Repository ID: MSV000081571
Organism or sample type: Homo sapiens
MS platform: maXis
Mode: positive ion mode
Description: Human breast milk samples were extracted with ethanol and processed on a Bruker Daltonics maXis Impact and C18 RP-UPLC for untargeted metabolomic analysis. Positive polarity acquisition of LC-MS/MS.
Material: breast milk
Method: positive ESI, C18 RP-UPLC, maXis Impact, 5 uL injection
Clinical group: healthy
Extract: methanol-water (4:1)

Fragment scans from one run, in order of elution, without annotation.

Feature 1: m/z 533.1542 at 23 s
<mz>161.028 182.033 191.038 200.044 201.048 242.056 251.061 261.029 263.058 272.065 279.037 281.070 321.049 332.086 344.085 353.092 354.092 362.097 363.061 363.094 364.093 381.070</mz>
<intensity>41 240 414 244 34 64 48 99 354 495 109 246 183 79 201 626 55 1000 54 102 51 82</intensity>

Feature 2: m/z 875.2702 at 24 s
<mz>353.092 362.096 363.099 364.094 533.153 533.653</mz>
<intensity>45 1000 80 31 140 58</intensity>

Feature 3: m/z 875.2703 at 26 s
<mz>353.092 362.096 363.099 533.153 533.657 534.154</mz>
<intensity>50 1000 69 131 50 29</intensity>

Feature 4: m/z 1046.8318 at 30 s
<mz>163.060 325.111 343.122 353.087 362.097 363.097 365.106 366.112 533.156 533.658 534.151 534.668</mz>
<intensity>59 67 52 20 1000 101 257 23 394 125 34 20</intensity>

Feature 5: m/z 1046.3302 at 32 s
<mz>163.060 325.111 343.124 362.097 363.097 364.090 365.105 533.153 533.655 534.154</mz>
<intensity>43 38 60 1000 97 24 219 428 160 66</intensity>

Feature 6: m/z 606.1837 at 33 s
<mz>182.036 191.038 191.072 200.043 209.054 236.060 253.043 255.059 263.062 264.072 272.064 273.075 279.039 281.073 344.086 345.098 353.090 354.105 362.092 363.097 435.125 436.128</mz>
<intensity>113 466 76 371 65 66 79 97 163 329 494 142 169 276 96 98 482 221 1000 84 387 126</intensity>

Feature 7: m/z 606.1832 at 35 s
<mz>129.050 191.039 200.047 255.062 261.026 263.057 264.068 265.074 272.064 272.095 279.033 281.067 321.059 321.091 344.083 346.074 353.093 362.096 363.099 365.103 435.126 436.121</mz>
<intensity>68 127 132 135 46 125 284 90 230 42 81 197 69 46 97 56 191 1000 109 69 500 87</intensity>

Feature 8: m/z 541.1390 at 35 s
<mz>145.052 174.971 199.025 235.992 246.997 247.025 263.058 271.043 276.999 279.034 280.063 289.997 295.007 302.013 319.004 337.029 352.067 365.113 370.080 379.031 395.048 397.048</mz>
<intensity>191 73 84 77 103 73 99 73 1000 98 89 77 279 77 106 208 177 109 131 353 120 542</intensity>

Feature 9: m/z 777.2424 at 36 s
<mz>175.966 204.079 264.073 276.997 281.067 321.049 331.025 353.094 362.097 363.104 365.102 379.041 397.043 415.047 426.127 433.020 434.021 435.014 435.125 436.125 437.115 702.233</mz>
<intensity>31 31 64 82 101 52 32 208 972 48 53 48 101 47 71 185 56 96 1000 51 49 32</intensity>

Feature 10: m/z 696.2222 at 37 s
<mz>91.038 138.049 192.056 243.086 255.068 264.079 265.073 273.081 337.105 345.102 346.102 349.070 354.104 355.108 365.109 366.121 367.088 381.082 382.086 384.115 397.041 425.116</mz>
<intensity>58 54 87 63 112 230 72 159 57 312 76 62 1000 383 121 62 82 175 77 87 57 63</intensity>

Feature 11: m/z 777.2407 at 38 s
<mz>163.054 263.057 264.065 272.066 273.070 276.998 281.071 295.010 336.088 337.024 353.089 355.103 362.096 363.100 365.109 397.045 433.018 434.020 435.023 435.125 436.127 483.108</mz>
<intensity>41 55 42 173 46 132 108 51 61 80 136 41 780 57 35 228 160 68 68 1000 171 66</intensity>

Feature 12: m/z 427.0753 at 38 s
<mz>116.988 124.988 143.002 153.002 170.998 171.996 182.033 183.050 185.008 189.007 201.003 207.022 213.004 219.019 237.028 241.042 261.033 262.042 279.037 280.047 297.047 366.089</mz>
<intensity>58 62 123 64 103 64 57 51 82 176 179 122 116 76 93 57 286 54 1000 56 88 63</intensity>

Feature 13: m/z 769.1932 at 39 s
<mz>191.040 261.024 279.038 280.039 280.096 321.051 322.055 354.108 354.161 362.096 365.103 393.089 427.075 428.082 441.086 483.103 484.110 513.118 543.124 603.144 622.023 622.077</mz>
<intensity>108 177 435 100 124 642 112 205 80 115 178 86 585 88 103 1000 258 105 150 567 79 79</intensity>

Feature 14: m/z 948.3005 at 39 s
<mz>191.041 264.068 282.078 325.107 362.096 365.105 367.088 381.089 435.124 436.124 437.124 469.104 515.133 606.186 606.705 607.192 607.677 611.065 776.287</mz>
<intensity>31 32 23 24 280 53 28 24 1000 162 55 30 23 74 25 39 22 31 32</intensity>

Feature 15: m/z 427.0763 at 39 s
<mz>124.993 143.001 150.081 153.009 158.997 160.968 170.995 177.008 179.992 182.034 189.006 195.016 213.006 219.016 237.031 253.034 261.027 262.032 279.040 280.037 297.048 302.076</mz>
<intensity>66 97 56 59 54 60 80 146 56 95 139 69 82 211 189 60 637 129 1000 83 57 52</intensity>

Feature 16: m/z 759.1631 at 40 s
<mz>168.069 204.083 261.028 279.039 280.039 297.059 321.050 364.086 375.065 417.054 418.045 419.043 426.120 435.059 436.076 437.056 483.102 484.108 513.124 515.126 603.151 604.144</mz>
<intensity>59 87 232 390 160 108 464 75 49 287 50 98 50 483 72 159 1000 230 47 49 424 215</intensity>

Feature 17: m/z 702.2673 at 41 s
<mz>127.038 145.049 163.060 263.059 272.068 281.069 325.110 343.120 344.085 353.090 362.096 363.100 365.107</mz>
<intensity>30 112 387 52 97 56 83 22 51 188 1000 80 175</intensity>

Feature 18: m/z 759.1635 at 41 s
<mz>138.054 261.033 273.028 279.038 280.045 321.050 353.102 365.115 366.110 393.077 394.089 402.487 417.048 435.055 436.062 437.057 483.098 484.106 502.062 603.143 604.150 759.171</mz>
<intensity>61 164 56 554 56 595 93 56 57 76 59 64 387 528 109 121 1000 88 54 564 126 56</intensity>

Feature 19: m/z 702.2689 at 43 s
<mz>91.037 97.028 127.041 145.050 163.061 191.037 200.051 263.062 272.063 281.073 321.048 325.112 326.120 332.088 343.121 344.088 353.094 354.090 362.097 363.099 365.104</mz>
<intensity>22 23 32 60 290 47 25 60 37 87 22 99 28 23 43 29 121 30 1000 82 224</intensity>

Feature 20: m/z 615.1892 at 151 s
<mz>170.982 276.939 299.934 301.074 302.071 321.007 324.072 337.103 338.108 339.111 348.928 380.222 391.002 415.235 425.135 428.359 440.471 451.338 470.900 524.410</mz>
<intensity>28 31 35 104 47 36 29 1000 162 46 41 51 32 47 40 29 29 28 28 30</intensity>

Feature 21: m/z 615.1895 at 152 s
<mz>140.012 150.969 255.016 288.908 291.899 301.071 304.973 316.977 319.053 337.104 338.106 339.116 386.934 396.929 427.850 444.010 445.371 448.474 448.521 458.942 461.683 543.126</mz>
<intensity>23 25 24 25 25 169 27 24 24 1000 310 42 29 31 36 25 26 36 28 27 28 26</intensity>

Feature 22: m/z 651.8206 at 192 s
<mz>86.100 106.052 129.098 130.073 143.120 157.131 185.105 185.132 213.117 218.090 237.098 240.138 337.104 338.107 460.726 467.853 485.953 514.790 529.292 552.948 575.276 622.027</mz>
<intensity>82 127 92 81 97 149 92 78 70 85 73 82 1000 250 72 107 70 73 72 71 72 106</intensity>

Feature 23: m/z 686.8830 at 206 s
<mz>110.069 119.081 183.150 195.075 211.143 230.112 252.108 282.182 334.185 365.204 365.708 379.175 413.730 448.233 456.276 456.778 470.272 478.304 520.277 572.324 572.830 615.354</mz>
<intensity>169 317 689 422 412 1000 368 260 203 306 172 250 302 606 333 198 179 178 162 225 293 300</intensity>

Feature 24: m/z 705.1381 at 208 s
<mz>131.032 157.105 225.110 229.155 229.193 230.079 230.156 347.215 356.119 444.281 473.518 505.721 531.326 538.446 555.670 566.214 588.355 602.021 622.027 625.878 644.023 670.222</mz>
<intensity>96 187 96 1000 76 84 316 84 80 66 70 114 66 77 78 112 134 81 71 74 93 87</intensity>

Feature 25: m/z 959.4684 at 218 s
<mz>86.093 183.148 189.123 211.143 286.177 287.182 288.181 370.199 385.245 622.035 629.779 680.322 703.349 709.326 709.649 729.340 768.912 790.762 858.408 858.649 888.145 901.932</mz>
<intensity>39 352 80 247 1000 65 58 42 46 41 41 39 39 39 46 90 40 41 91 81 40 48</intensity>

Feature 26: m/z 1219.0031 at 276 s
<mz>296.157 298.174 381.250 409.243 410.244 415.248 426.237 485.233 522.328 711.410 764.422 784.952 785.446 862.474 863.479 866.977 893.465 1006.561 1119.643 1143.648 1144.652 1154.651</mz>
<intensity>190 197 611 1000 179 217 315 206 225 183 227 397 406 416 258 187 274 237 201 398 364 218</intensity>

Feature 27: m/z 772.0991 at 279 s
<mz>110.071 120.079 183.149 200.141 223.148 226.122 226.156 229.154 230.158 235.103 263.103 321.029 321.224 339.201 376.208 454.229 488.215 503.807 584.279 607.323 608.351 685.071</mz>
<intensity>232 73 139 72 93 340 86 1000 137 94 126 73 73 114 103 82 187 102 73 107 101 92</intensity>

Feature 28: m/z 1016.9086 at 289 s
<mz>159.090 183.147 197.128 198.121 211.144 226.118 309.154 323.170 327.162 354.176 355.232 397.229 436.250 453.238 511.282 552.310 598.303 624.367 862.483 863.475 889.504 952.539</mz>
<intensity>129 419 221 156 231 1000 177 305 151 357 160 134 144 126 178 125 151 260 150 147 140 155</intensity>

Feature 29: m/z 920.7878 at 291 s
<mz>183.146 207.088 223.162 226.117 226.156 268.162 280.170 297.159 324.228 337.100 355.178 408.262 420.232 424.771 453.239 458.269 508.364 572.138 598.289 642.335 679.371 822.927</mz>
<intensity>488 462 389 1000 594 678 681 506 409 438 471 875 459 430 819 438 418 386 503 389 438 456</intensity>

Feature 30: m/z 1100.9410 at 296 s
<mz>115.088 183.151 197.129 198.129 199.145 205.124 211.143 226.118 227.102 286.155 309.151 312.228 323.178 340.188 436.252 440.249 470.247 625.375 834.495 946.528 977.883 1059.620</mz>
<intensity>157 586 224 227 604 160 296 1000 240 143 285 244 176 210 366 163 220 147 162 141 170 220</intensity>

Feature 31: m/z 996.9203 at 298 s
<mz>115.087 129.101 169.096 183.147 198.124 211.143 226.118 226.152 227.125 260.105 268.164 294.181 323.173 326.189 327.163 339.203 354.179 436.256 437.257 453.250 507.229 578.296</mz>
<intensity>195 146 160 493 316 489 1000 303 173 161 174 157 252 172 181 174 189 180 209 145 243 149</intensity>

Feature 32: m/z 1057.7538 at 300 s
<mz>110.070 115.089 169.133 183.149 197.128 198.123 199.143 211.143 212.144 226.119 280.163 323.170 324.228 339.209 410.236 436.254 452.284 511.274 598.311 624.367 697.365 905.476</mz>
<intensity>130 140 212 345 151 156 122 402 123 1000 136 278 111 114 154 306 116 139 134 141 180 135</intensity>

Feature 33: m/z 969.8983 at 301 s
<mz>110.070 115.088 171.153 183.149 198.125 211.147 226.118 226.156 227.104 245.129 268.168 323.171 325.184 327.164 354.177 436.251 453.246 470.243 473.244 507.221 511.286 624.364</mz>
<intensity>161 127 114 368 159 317 1000 234 114 160 128 241 126 133 270 141 177 113 123 134 136 134</intensity>

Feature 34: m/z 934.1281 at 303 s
<mz>110.070 120.083 136.074 169.133 183.149 197.128 198.123 199.109 211.144 226.118 226.156 227.119 245.131 268.160 323.174 354.176 436.258 453.247 578.291 624.376 697.362 716.350</mz>
<intensity>219 224 227 257 695 262 219 240 649 1000 208 198 340 225 241 351 257 302 190 237 224 191</intensity>

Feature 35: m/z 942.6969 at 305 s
<mz>86.095 101.070 169.132 183.149 198.123 211.144 212.141 226.119 226.154 233.131 323.170 325.186 354.176 422.238 436.256 470.243 509.306 511.289 598.299 601.297 624.372 862.470</mz>
<intensity>109 147 134 460 264 403 127 1000 159 128 334 103 194 112 209 101 107 140 115 101 157 104</intensity>

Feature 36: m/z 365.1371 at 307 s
<mz>124.085 131.001 138.058 162.017 177.034 183.070 184.070 187.057 194.975 195.002 201.081 219.089 219.129 237.101 238.101 238.128 241.092 261.112 267.113 282.978 363.213 365.132</mz>
<intensity>48 64 45 56 50 98 41 60 44 41 122 239 42 1000 47 60 57 60 42 44 53 86</intensity>

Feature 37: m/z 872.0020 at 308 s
<mz>84.046 115.085 183.150 197.128 198.124 200.140 211.144 217.136 226.119 226.155 227.121 323.172 325.184 339.198 354.180 436.259 448.230 453.244 511.288 598.308 624.373 729.405</mz>
<intensity>161 301 673 282 153 148 588 180 1000 147 183 226 219 189 189 180 205 164 150 172 263 145</intensity>

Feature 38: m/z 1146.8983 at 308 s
<mz>169.133 183.150 197.130 203.121 211.148 226.119 226.154 252.115 268.161 327.165 354.177 448.226 452.282 493.278 511.284 523.309 598.296 599.312 624.369 784.938 862.469 1143.641</mz>
<intensity>203 444 202 224 277 1000 192 162 168 264 232 145 142 173 235 153 275 147 161 157 182 213</intensity>

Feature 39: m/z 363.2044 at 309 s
<mz>183.066 201.079 219.089 220.096 237.101 238.104 255.111 363.201</mz>
<intensity>66 140 215 26 1000 94 83 31</intensity>

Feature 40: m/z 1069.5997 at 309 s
<mz>169.133 183.148 198.123 211.143 226.118 226.152 280.164 309.154 323.170 327.164 354.176 436.254 453.245 470.244 511.282 598.300 624.373 640.378 640.877 862.480 946.536 1059.619</mz>
<intensity>173 709 170 676 1000 203 176 174 447 162 316 469 180 182 163 220 261 280 223 175 200 182</intensity>

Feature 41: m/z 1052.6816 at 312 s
<mz>115.085 155.116 169.133 183.148 197.127 198.125 203.121 211.144 217.133 226.118 226.156 323.169 327.166 354.174 436.252 438.308 453.244 470.246 598.299 624.372 697.369 862.478</mz>
<intensity>176 162 229 418 186 275 331 452 132 1000 149 271 154 343 341 193 198 177 240 222 136 146</intensity>

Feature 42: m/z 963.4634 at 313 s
<mz>86.097 129.100 169.132 171.147 183.148 198.123 199.142 211.144 226.118 226.161 282.180 323.172 339.203 340.158 354.176 356.196 396.229 436.262 453.247 473.234 511.282 624.368</mz>
<intensity>169 169 420 254 542 242 312 492 1000 212 230 249 168 208 318 206 171 235 238 183 176 270</intensity>

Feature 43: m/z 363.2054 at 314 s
<mz>128.022 140.077 171.101 183.067 201.078 219.090 237.101 238.098 240.042 240.947 247.074 251.021 255.117 258.031 285.083 297.993 313.066 340.083 345.185 347.080 361.050 363.204</mz>
<intensity>74 57 62 96 95 361 1000 68 44 49 47 49 170 49 48 49 52 47 45 47 64 98</intensity>

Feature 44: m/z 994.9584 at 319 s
<mz>86.095 169.093 183.147 198.121 211.149 215.138 217.133 226.118 243.147 282.181 323.169 339.201 354.180 356.196 367.236 436.256 437.223 511.297 549.335 598.291 624.368 677.396</mz>
<intensity>108 148 340 129 252 135 195 1000 106 117 184 113 145 113 145 224 110 105 128 117 130 131</intensity>

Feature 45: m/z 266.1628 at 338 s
<mz>84.958 97.004 98.974 128.965 131.002 133.984 149.013 155.146 167.021 180.054 188.066 204.937 210.103 211.102 212.103 215.125 223.049 228.100 229.110 245.105 247.121 251.113</mz>
<intensity>101 147 87 133 403 83 349 175 548 112 100 96 95 131 101 88 364 97 209 90 1000 177</intensity>

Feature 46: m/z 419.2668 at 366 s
<mz>211.100 229.111 247.121 248.126 265.132 266.135 283.143 419.270</mz>
<intensity>99 200 515 53 1000 81 125 21</intensity>

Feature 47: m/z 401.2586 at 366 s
<mz>211.100 229.111 247.121 248.124 249.154 265.133 266.135 267.137 283.143</mz>
<intensity>114 180 564 43 86 1000 113 21 109</intensity>

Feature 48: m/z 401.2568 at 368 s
<mz>211.100 229.109 247.121 248.124 249.150 265.132 266.138 283.144</mz>
<intensity>103 180 523 36 57 1000 123 113</intensity>

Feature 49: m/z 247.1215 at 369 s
<mz>99.978 118.918 123.010 124.091 131.084 151.126 158.972 160.081 186.073 200.036 205.011 211.048 211.103 213.072 229.114 245.108 247.123</mz>
<intensity>102 74 102 63 76 66 73 73 90 66 65 74 289 87 347 109 1000</intensity>

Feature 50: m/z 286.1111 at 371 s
<mz>102.957 108.961 113.966 128.019 134.999 152.985 174.108 180.079 199.053 211.103 213.084 217.021 221.021 224.923 229.109 247.122 248.120 250.152 265.130 266.136 282.112 283.140</mz>
<intensity>42 36 44 40 61 52 42 41 42 79 37 39 37 54 196 614 53 46 1000 154 37 62</intensity>

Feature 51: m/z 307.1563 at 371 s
<mz>116.927 124.992 154.942 160.990 163.073 171.008 211.065 211.100 227.075 229.107 243.065 245.078 246.068 247.122 248.123 263.093 265.131 266.133 283.144 284.141 305.310 307.156</mz>
<intensity>30 36 27 34 31 32 27 110 51 64 65 31 28 458 61 68 1000 106 77 32 30 52</intensity>

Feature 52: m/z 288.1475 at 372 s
<mz>78.978 97.990 98.974 119.087 131.090 145.000 151.024 154.874 204.105 204.998 211.101 229.113 230.118 246.138 247.121 248.125 249.145 264.052 265.133 266.138 267.046 283.154</mz>
<intensity>47 34 29 34 38 40 37 31 43 36 99 248 59 32 574 135 54 36 1000 72 31 117</intensity>

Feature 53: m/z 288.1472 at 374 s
<mz>91.054 95.087 100.079 130.998 159.032 177.042 200.996 211.102 211.860 217.032 218.843 229.114 230.041 246.058 247.121 248.126 249.155 265.131 266.127 269.129 270.132 283.136</mz>
<intensity>65 48 64 51 48 46 49 160 51 46 60 269 56 48 495 120 57 1000 97 73 56 64</intensity>

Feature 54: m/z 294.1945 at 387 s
<mz>95.090 98.973 107.088 112.028 112.989 119.000 121.101 131.002 149.011 167.022 168.026 185.032 201.178 223.051 239.132 257.143 257.209 273.131 275.108 275.153 276.152 277.155</mz>
<intensity>160 43 66 73 60 62 42 160 418 701 44 80 53 69 237 232 60 42 48 1000 75 44</intensity>

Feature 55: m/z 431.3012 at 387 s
<mz>95.087 112.025 131.001 149.011 167.021 183.173 203.112 212.118 223.048 239.132 257.143 257.211 275.152 276.159 293.164 294.196 294.697 313.168 331.181 332.181 349.189 350.190</mz>
<intensity>72 160 277 619 675 122 329 92 994 236 228 272 1000 112 671 490 140 121 837 104 764 201</intensity>

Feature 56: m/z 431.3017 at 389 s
<mz>112.030 131.001 149.009 167.021 183.176 203.109 223.048 239.132 257.141 257.217 275.152 276.155 293.169 294.165 294.194 294.691 295.194 311.172 331.178 332.179 349.189 367.198</mz>
<intensity>256 400 194 489 125 317 750 252 372 110 1000 157 310 96 273 72 71 148 479 132 525 72</intensity>

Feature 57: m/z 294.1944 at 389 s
<mz>81.069 95.087 109.099 112.030 112.992 123.966 125.100 131.003 149.012 150.020 167.023 168.034 169.082 223.044 228.137 239.132 257.144 265.137 273.139 275.153 276.153 277.145</mz>
<intensity>53 88 53 62 89 52 66 298 239 59 531 46 60 96 46 123 160 62 81 1000 125 45</intensity>

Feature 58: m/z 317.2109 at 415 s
<mz>105.032 107.035 149.057 150.070 151.131 158.017 158.974 164.113 172.036 189.003 225.106 239.134 257.143 275.153 276.153 276.221 277.147 278.135 293.163 294.171 299.155 311.171</mz>
<intensity>130 41 135 48 53 38 43 49 47 40 38 267 361 1000 101 61 65 41 563 93 59 111</intensity>

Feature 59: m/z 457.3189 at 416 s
<mz>239.132 240.136 257.142 258.144 275.153 276.157 277.185 293.163 294.168 311.174</mz>
<intensity>185 21 269 40 1000 118 37 420 61 59</intensity>

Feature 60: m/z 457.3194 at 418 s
<mz>239.132 257.142 258.145 275.153 276.156 277.156 277.187 293.163 294.165 311.174</mz>
<intensity>142 196 21 1000 121 22 55 500 52 60</intensity>

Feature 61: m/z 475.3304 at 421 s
<mz>111.084 147.107 189.003 239.131 257.143 258.140 271.083 275.152 275.307 276.156 277.158 280.153 293.161 294.167 298.171 311.174 341.207 365.153 439.310</mz>
<intensity>26 20 22 134 140 43 23 1000 27 127 25 24 380 69 27 61 21 44 39</intensity>

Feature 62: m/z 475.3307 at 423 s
<mz>239.131 257.141 257.176 258.149 275.153 276.156 279.039 293.163 294.168 311.171 312.183</mz>
<intensity>207 287 22 50 1000 128 24 474 101 66 25</intensity>

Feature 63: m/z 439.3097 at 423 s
<mz>95.087 201.184 239.131 240.135 257.142 258.142 275.153 276.152 277.152 293.163 294.171 296.941 311.171 315.165 365.828</mz>
<intensity>27 56 109 28 197 29 1000 80 21 368 46 22 42 20 20</intensity>
